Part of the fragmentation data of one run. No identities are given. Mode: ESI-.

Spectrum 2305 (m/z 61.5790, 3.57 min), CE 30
{mass=61.987, height=100}

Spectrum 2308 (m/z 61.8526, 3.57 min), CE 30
{mass=61.987, height=100}

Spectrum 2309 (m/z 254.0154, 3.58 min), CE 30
{mass=161.913, height=3; mass=61.987, height=100}

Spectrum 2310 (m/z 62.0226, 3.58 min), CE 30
{mass=61.987, height=100}

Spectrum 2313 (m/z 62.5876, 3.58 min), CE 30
{mass=62.991, height=1; mass=62.984, height=3; mass=61.987, height=100}

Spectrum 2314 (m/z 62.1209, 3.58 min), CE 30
{mass=61.987, height=100}

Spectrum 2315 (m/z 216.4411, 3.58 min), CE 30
{mass=188.894, height=100; mass=170.883, height=21; mass=151.197, height=15; mass=151.180, height=17; mass=124.890, height=90; mass=69.909, height=15; mass=66.897, height=18; mass=61.987, height=20}

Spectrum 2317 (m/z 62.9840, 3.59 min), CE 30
{mass=62.991, height=30; mass=62.984, height=100}

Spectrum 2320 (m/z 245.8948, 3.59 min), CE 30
{mass=245.895, height=39; mass=199.901, height=40; mass=153.908, height=2; mass=61.987, height=100}

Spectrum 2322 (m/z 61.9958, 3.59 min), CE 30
{mass=61.987, height=100}

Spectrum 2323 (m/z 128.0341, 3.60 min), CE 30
{mass=128.034, height=100; mass=124.868, height=1; mass=82.029, height=2}

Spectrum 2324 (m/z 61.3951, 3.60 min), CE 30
{mass=61.853, height=97; mass=61.578, height=41; mass=61.421, height=32; mass=61.398, height=56; mass=61.393, height=100}

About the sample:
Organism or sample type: Arabidopsis thaliana
Mass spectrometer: Thermo Q Exactive HF hybrid Orbitrap
Sample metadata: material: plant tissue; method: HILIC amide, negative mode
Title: Arabidopsis Nit1 knockout metabolomics
Accession: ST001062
